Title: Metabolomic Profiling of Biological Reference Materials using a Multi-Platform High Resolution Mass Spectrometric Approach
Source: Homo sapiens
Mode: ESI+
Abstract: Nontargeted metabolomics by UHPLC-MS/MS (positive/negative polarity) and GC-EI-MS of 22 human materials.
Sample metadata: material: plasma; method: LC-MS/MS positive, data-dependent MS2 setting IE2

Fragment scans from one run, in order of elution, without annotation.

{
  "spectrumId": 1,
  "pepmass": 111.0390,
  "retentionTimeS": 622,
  "ions": [[55.0545,1069],[56.9649,304],[69.0699,266],[70.0890,223],[83.0489,479],[83.0598,341],[88.0040,6665],[90.0008,233],[93.0696,380],[97.0094,10000],[106.0147,1204],[109.0277,324]]
}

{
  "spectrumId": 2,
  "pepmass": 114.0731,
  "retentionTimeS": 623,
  "ions": [[68.0495,213],[71.0290,355],[72.0808,315],[72.9370,6929],[73.0467,2627],[90.9475,4561],[91.0572,10000],[108.9581,1191],[114.0734,269]]
}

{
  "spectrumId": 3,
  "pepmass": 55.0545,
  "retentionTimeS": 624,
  "ions": [[51.0232,94],[53.0025,2092],[53.0389,4521],[55.0545,10000]]
}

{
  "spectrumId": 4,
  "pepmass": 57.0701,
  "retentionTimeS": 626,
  "ions": [[53.0025,10000]]
}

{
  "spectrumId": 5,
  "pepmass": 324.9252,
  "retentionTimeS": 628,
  "ions": [[68.9684,559],[184.0725,1570],[324.9257,10000]]
}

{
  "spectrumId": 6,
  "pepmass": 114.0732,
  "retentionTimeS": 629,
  "ions": [[71.0290,685],[72.0807,324],[72.9371,5894],[73.0467,2311],[80.0344,317],[90.9476,3872],[91.0572,10000],[108.9581,1035],[114.0734,249]]
}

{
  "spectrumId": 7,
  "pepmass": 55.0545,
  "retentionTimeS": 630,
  "ions": [[53.0025,2036],[53.0389,3564],[55.0545,10000]]
}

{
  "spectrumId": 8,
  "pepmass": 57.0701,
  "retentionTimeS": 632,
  "ions": [[53.0025,10000]]
}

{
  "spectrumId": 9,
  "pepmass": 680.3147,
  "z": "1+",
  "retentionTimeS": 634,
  "ions": [[86.0963,383],[104.1067,1337],[184.0730,10000],[258.1098,358],[621.1801,262],[662.3035,417],[680.3181,1477]]
}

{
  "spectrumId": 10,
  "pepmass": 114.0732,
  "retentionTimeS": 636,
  "ions": [[71.0291,371],[72.0808,325],[72.9371,5698],[73.0467,2522],[79.0208,221],[80.0341,248],[86.0710,221],[90.9475,3655],[91.0572,10000],[108.9581,872],[114.0733,265]]
}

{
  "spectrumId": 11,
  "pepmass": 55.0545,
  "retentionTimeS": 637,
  "ions": [[51.0230,84],[53.0025,1770],[53.0389,3596],[55.0545,10000]]
}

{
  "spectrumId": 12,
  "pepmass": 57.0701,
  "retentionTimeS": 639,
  "ions": [[53.0025,10000]]
}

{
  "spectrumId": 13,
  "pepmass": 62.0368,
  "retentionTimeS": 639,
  "ions": [[62.0369,7144],[62.0432,10000]]
}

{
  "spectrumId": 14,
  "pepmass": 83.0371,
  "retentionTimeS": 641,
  "ions": [[52.0043,586],[55.0544,5181],[58.9980,944],[60.0217,1870],[69.0270,1532],[71.0290,10000],[72.0279,3167],[77.0083,744],[78.0092,596],[80.0341,5469],[81.0329,1415]]
}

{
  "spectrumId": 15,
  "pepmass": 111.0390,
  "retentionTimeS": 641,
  "ions": [[55.0545,499],[57.9351,202],[69.0700,345],[78.9987,293],[82.0523,257],[83.0489,482],[83.0603,405],[86.0181,277],[88.0041,4973],[97.0094,10000],[101.0253,213],[106.0148,2218],[109.0278,391]]
}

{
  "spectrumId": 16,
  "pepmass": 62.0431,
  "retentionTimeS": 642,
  "ions": [[51.9667,330],[52.8784,336],[54.2790,451],[59.5214,698],[62.0432,10000]]
}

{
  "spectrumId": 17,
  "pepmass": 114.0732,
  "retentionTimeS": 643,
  "ions": [[71.0291,401],[72.0807,250],[72.9371,5327],[73.0468,2598],[90.9476,3408],[91.0573,10000],[108.9582,915],[114.0735,237]]
}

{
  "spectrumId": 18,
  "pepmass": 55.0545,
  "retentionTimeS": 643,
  "ions": [[51.0234,158],[53.0025,1949],[53.0389,3684],[55.0545,10000]]
}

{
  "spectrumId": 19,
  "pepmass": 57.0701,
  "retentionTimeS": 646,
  "ions": [[53.0025,10000]]
}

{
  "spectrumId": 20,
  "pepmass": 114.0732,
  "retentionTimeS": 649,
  "ions": [[71.0289,449],[72.0807,307],[72.9370,5293],[73.0467,2354],[80.0343,235],[90.9475,3381],[91.0572,10000],[93.0367,239],[108.9581,884],[114.0733,245]]
}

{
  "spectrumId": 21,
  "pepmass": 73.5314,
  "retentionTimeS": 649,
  "ions": [[53.0388,381],[55.0545,10000],[56.0578,778],[59.5213,402],[61.0105,323],[62.9898,266],[68.5263,279],[71.0291,221]]
}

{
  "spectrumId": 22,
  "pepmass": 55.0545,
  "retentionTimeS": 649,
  "ions": [[51.0233,117],[53.0025,1852],[53.0389,3687],[55.0545,10000]]
}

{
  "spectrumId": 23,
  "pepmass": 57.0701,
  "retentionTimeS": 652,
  "ions": [[53.0025,10000]]
}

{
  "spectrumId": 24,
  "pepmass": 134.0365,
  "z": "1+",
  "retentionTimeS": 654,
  "ions": [[63.9950,325],[70.0651,10000],[74.9312,233],[74.9375,1376],[86.9471,233],[92.9480,869],[106.0651,290],[110.9579,232],[114.0271,232],[115.9641,1542],[134.0365,7012]]
}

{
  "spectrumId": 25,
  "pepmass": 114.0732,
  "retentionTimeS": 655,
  "ions": [[71.0291,396],[72.0807,286],[72.9371,5039],[73.0467,2507],[79.0209,215],[80.0344,321],[86.0714,209],[90.9476,3262],[91.0573,10000],[93.0365,205],[108.9582,872],[109.0678,222],[114.0734,248]]
}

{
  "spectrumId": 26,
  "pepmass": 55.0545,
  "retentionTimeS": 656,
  "ions": [[51.0232,160],[53.0025,1901],[53.0389,3599],[55.0545,10000]]
}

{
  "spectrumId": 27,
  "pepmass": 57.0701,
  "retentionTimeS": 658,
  "ions": [[53.0025,10000]]
}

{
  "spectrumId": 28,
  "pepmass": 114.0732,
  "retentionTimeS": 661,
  "ions": [[71.0291,640],[72.0807,410],[72.9371,6738],[73.0467,2527],[79.0209,241],[80.0343,421],[86.0710,226],[90.9476,4421],[91.0573,10000],[108.9582,1139]]
}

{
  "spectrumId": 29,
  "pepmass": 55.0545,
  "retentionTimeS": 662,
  "ions": [[51.0232,126],[53.0025,2297],[53.0389,3884],[55.0545,10000]]
}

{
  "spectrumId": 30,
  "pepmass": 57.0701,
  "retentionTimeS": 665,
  "ions": [[53.0025,10000]]
}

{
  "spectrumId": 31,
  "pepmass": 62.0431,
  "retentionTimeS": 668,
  "ions": [[51.6691,335],[52.8290,346],[59.5212,504],[62.0432,10000]]
}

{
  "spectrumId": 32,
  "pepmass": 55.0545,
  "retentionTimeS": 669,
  "ions": [[51.0233,119],[53.0025,1986],[53.0389,3757],[55.0545,10000]]
}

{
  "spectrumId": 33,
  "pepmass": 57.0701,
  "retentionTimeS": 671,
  "ions": [[53.0025,10000]]
}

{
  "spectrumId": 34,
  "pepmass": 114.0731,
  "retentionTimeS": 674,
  "ions": [[68.0496,369],[69.0700,216],[71.0290,975],[72.0809,593],[72.9370,10000],[73.0467,1857],[80.0343,580],[86.0711,443],[90.9475,6489],[91.0010,278],[91.0572,6387],[108.9580,1664]]
}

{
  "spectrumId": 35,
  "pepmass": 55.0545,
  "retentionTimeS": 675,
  "ions": [[51.0232,140],[53.0025,1844],[53.0389,3687],[55.0545,10000]]
}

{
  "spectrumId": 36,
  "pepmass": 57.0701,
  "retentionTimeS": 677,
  "ions": [[53.0025,10000]]
}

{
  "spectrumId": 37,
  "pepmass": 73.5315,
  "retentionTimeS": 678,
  "ions": [[53.0389,307],[55.0545,10000],[56.0579,668],[59.5213,521],[68.5265,284],[71.0291,260]]
}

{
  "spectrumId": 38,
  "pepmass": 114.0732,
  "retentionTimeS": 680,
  "ions": [[55.0545,222],[68.0495,311],[69.0699,286],[71.0291,1407],[72.0808,668],[72.9371,10000],[73.0467,1683],[73.0647,231],[80.0343,857],[86.0711,492],[90.9475,6523],[91.0007,452],[91.0572,6509],[108.9580,1740]]
}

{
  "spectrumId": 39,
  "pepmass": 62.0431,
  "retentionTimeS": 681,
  "ions": [[50.4444,370],[51.7832,399],[52.7853,360],[59.5212,619],[62.0431,10000]]
}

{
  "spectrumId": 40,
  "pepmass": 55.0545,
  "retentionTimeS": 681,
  "ions": [[51.0233,180],[53.0025,1921],[53.0388,3606],[55.0545,10000]]
}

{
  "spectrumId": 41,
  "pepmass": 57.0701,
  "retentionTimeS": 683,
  "ions": [[53.0025,10000]]
}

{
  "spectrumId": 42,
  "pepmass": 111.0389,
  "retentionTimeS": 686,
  "ions": [[55.0545,534],[56.9652,310],[57.9350,264],[69.0699,217],[77.0128,398],[83.0489,482],[86.0181,315],[87.0041,256],[88.0041,6172],[93.0696,297],[97.0094,10000],[106.0146,1299],[109.0277,508]]
}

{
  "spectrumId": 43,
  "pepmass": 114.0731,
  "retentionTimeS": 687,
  "ions": [[55.0545,232],[68.0495,497],[69.0699,210],[71.0291,1614],[72.0808,716],[72.9370,10000],[73.0467,1697],[73.0647,278],[80.0343,948],[86.0710,490],[90.9475,6450],[91.0010,387],[91.0572,6509],[108.9581,1687]]
}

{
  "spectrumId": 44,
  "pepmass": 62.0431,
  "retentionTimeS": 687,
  "ions": [[59.5213,706],[60.4320,447],[62.0431,10000]]
}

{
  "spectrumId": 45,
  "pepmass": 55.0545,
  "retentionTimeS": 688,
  "ions": [[51.0232,226],[53.0025,1989],[53.0389,3833],[55.0545,10000]]
}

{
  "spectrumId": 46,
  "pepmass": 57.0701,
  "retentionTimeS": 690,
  "ions": [[53.0025,10000]]
}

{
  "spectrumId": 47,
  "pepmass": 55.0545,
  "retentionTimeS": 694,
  "ions": [[51.0232,88],[53.0025,1771],[53.0389,3860],[55.0545,10000]]
}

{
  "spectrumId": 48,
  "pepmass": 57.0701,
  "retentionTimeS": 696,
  "ions": [[53.0025,10000]]
}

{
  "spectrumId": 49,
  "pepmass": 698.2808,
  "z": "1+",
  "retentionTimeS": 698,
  "ions": [[86.0963,307],[104.1068,2910],[184.0730,10000],[258.1097,291],[644.2965,217],[662.3057,375],[680.2730,341],[698.2838,1935]]
}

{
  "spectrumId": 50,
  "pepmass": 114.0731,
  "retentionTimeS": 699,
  "ions": [[68.0495,404],[71.0290,2018],[72.0807,725],[72.9370,10000],[73.0467,1726],[80.0343,925],[86.0599,243],[86.0710,480],[90.9475,6382],[91.0010,388],[91.0572,6650],[108.9580,1598]]
}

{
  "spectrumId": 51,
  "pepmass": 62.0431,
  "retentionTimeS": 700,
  "ions": [[59.5211,552],[62.0432,10000]]
}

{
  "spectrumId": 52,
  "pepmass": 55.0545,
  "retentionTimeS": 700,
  "ions": [[51.0231,151],[53.0025,1803],[53.0389,3755],[55.0545,10000]]
}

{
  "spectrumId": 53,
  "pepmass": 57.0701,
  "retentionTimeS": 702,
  "ions": [[53.0025,10000]]
}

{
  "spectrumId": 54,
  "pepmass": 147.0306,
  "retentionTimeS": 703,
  "ions": [[55.9346,416],[64.9273,544],[91.0540,374],[97.0077,324],[105.0702,318],[119.0855,474],[122.0182,385],[123.9641,4624],[124.0148,10000],[128.9508,2179],[142.0253,1866]]
}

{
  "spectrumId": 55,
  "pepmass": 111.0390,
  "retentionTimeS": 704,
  "ions": [[55.0545,472],[56.9652,318],[57.9350,297],[65.0387,254],[68.0496,279],[69.0699,413],[77.0128,267],[83.0491,399],[86.0180,267],[87.0037,220],[88.0041,6895],[97.0094,10000],[106.0147,1821],[109.0279,579]]
}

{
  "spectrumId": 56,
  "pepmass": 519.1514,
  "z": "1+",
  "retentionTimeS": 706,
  "ions": [[91.1060,139],[175.0460,160],[184.0724,323],[192.2083,170],[264.9495,211],[333.1694,179],[341.0759,220],[376.3849,164],[429.1892,227],[447.1979,3794],[483.1754,3962],[519.1516,10000]]
}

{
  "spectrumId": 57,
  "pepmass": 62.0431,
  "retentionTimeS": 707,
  "ions": [[55.6769,454],[57.0328,378],[59.5213,867],[62.0432,10000]]
}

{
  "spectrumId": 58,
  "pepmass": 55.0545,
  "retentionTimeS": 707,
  "ions": [[53.0025,1796],[53.0389,3459],[55.0545,10000]]
}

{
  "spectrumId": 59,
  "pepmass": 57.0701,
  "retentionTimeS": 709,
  "ions": [[53.0025,10000]]
}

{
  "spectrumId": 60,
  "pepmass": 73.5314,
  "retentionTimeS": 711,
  "ions": [[53.0388,421],[55.0545,10000],[56.0497,300],[56.0578,762],[59.5212,519],[68.5264,301]]
}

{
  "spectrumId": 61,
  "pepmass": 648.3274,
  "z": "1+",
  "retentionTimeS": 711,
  "ions": [[86.0964,335],[92.0823,274],[104.1068,2732],[184.0731,10000],[594.3396,288],[612.3481,515],[630.2969,342],[648.3278,1700]]
}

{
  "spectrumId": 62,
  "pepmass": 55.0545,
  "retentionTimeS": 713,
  "ions": [[51.0232,173],[53.0025,1915],[53.0389,3369],[55.0545,10000]]
}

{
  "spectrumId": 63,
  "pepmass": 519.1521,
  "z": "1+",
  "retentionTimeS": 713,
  "ions": [[103.0456,128],[104.1071,184],[111.0072,150],[184.0738,392],[206.2261,164],[333.1653,232],[447.1978,3745],[483.1748,3213],[483.2457,281],[519.1513,10000]]
}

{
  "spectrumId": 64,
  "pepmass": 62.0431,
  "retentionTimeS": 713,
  "ions": [[52.8041,447],[59.5212,821],[62.0432,10000]]
}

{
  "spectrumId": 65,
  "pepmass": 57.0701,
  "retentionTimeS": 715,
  "ions": [[53.0025,10000]]
}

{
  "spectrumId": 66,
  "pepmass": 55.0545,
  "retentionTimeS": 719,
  "ions": [[51.0233,143],[53.0025,2178],[53.0389,3733],[55.0545,10000]]
}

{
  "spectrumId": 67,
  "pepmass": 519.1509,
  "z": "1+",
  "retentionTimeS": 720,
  "ions": [[50.9974,109],[57.0141,111],[72.9738,122],[84.9738,119],[184.0736,328],[205.7638,142],[333.1672,171],[383.3771,134],[429.1879,224],[447.1982,2428],[452.5137,136],[483.1749,3433],[484.1553,135],[519.1512,10000]]
}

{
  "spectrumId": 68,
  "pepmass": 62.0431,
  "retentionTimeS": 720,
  "ions": [[59.5215,549],[60.0104,424],[62.0432,10000]]
}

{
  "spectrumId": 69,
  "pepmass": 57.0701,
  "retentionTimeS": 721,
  "ions": [[53.0025,10000]]
}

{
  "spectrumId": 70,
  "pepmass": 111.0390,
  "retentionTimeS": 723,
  "ions": [[55.0545,575],[56.9651,368],[69.0698,330],[83.0490,359],[86.0180,241],[88.0041,5962],[97.0094,10000],[106.0149,1620],[109.0277,437]]
}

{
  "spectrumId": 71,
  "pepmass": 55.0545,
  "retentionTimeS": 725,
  "ions": [[52.1428,111],[53.0025,1796],[53.0389,3729],[55.0545,10000]]
}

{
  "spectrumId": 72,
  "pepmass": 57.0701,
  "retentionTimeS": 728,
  "ions": [[53.0025,10000]]
}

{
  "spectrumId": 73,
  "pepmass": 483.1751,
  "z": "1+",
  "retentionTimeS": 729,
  "ions": [[65.9210,76],[88.8873,88],[90.1063,85],[112.0291,89],[268.9675,121],[269.9867,97],[333.1648,148],[337.3831,102],[339.9786,106],[342.9494,114],[396.3652,107],[447.1985,1355],[483.1752,10000]]
}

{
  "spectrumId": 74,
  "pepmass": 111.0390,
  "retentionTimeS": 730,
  "ions": [[55.0545,419],[56.9651,310],[57.9350,271],[69.0699,267],[77.0127,214],[83.0490,208],[83.0602,254],[87.0037,208],[88.0041,6226],[93.0697,207],[97.0094,10000],[98.0114,206],[106.0147,1298],[109.0277,631]]
}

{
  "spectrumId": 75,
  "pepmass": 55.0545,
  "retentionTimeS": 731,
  "ions": [[51.0233,157],[53.0025,2129],[53.0389,3840],[55.0545,10000]]
}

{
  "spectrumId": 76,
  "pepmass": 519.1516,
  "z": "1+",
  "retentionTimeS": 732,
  "ions": [[104.1069,165],[105.1100,113],[107.9168,102],[184.0732,309],[341.0760,181],[361.1263,188],[429.1859,133],[447.1976,2119],[483.1745,3630],[483.2444,160],[519.1517,10000]]
}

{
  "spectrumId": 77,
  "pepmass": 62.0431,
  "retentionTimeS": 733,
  "ions": [[59.5213,743],[62.0432,10000]]
}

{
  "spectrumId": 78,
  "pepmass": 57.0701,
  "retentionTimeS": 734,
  "ions": [[53.0025,10000]]
}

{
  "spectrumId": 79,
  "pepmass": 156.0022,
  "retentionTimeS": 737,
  "ions": [[72.9369,244],[77.0416,496],[90.0336,195],[90.9475,245],[93.0366,220],[100.9962,320],[105.0729,4448],[113.9635,425],[114.9657,222],[128.0074,4639],[131.9740,277],[132.9756,278],[133.1042,1866],[156.0022,10000]]
}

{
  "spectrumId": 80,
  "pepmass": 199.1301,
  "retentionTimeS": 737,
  "ions": [[74.0963,10000],[100.0756,2849],[125.0022,427],[199.1302,7969]]
}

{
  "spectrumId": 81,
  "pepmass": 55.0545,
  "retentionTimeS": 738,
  "ions": [[51.0232,174],[52.0186,129],[53.0025,2327],[53.0389,3784],[55.0545,10000]]
}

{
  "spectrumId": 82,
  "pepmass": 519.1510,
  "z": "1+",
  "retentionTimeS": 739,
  "ions": [[140.0270,155],[182.8984,147],[184.0734,496],[197.1181,145],[213.0802,137],[333.1662,178],[341.0720,218],[361.1226,165],[429.1873,264],[447.1967,1317],[481.5424,175],[483.1755,2527],[483.2488,285],[519.1518,10000]]
}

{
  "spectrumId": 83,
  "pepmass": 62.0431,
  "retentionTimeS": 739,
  "ions": [[50.4959,461],[56.4013,419],[59.5215,479],[62.0431,10000]]
}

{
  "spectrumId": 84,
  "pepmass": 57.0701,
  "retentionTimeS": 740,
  "ions": [[53.0025,10000]]
}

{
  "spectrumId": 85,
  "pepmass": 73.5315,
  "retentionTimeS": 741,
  "ions": [[53.0389,330],[55.0545,10000],[56.0578,550],[59.5212,356],[68.5265,210],[71.0292,314]]
}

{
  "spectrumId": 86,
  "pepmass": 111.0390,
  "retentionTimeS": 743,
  "ions": [[55.0546,347],[56.9649,225],[57.9349,230],[69.0700,428],[77.0127,232],[78.9984,393],[83.0490,347],[88.0041,6489],[97.0095,10000],[106.0146,1277],[109.0275,550]]
}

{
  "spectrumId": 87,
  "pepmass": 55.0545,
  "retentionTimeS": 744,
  "ions": [[51.0233,140],[53.0025,2066],[53.0389,3632],[55.0545,10000]]
}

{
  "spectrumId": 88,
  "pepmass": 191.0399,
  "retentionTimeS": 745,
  "ions": [[105.9625,221],[139.9821,223],[144.0102,202],[144.0703,760],[145.1011,500],[153.0663,3884],[154.0741,8618],[162.0415,271],[167.9771,306],[169.0612,323],[191.0399,10000]]
}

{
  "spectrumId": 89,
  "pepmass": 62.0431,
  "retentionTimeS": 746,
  "ions": [[59.5213,859],[62.0432,10000]]
}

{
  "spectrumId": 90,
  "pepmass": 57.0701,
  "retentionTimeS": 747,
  "ions": [[53.0025,10000]]
}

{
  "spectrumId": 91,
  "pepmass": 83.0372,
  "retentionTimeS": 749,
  "ions": [[55.0545,8418],[56.0001,947],[60.9734,820],[69.0270,1246],[71.0291,10000],[72.0280,4009],[80.0342,7407],[81.0329,1096]]
}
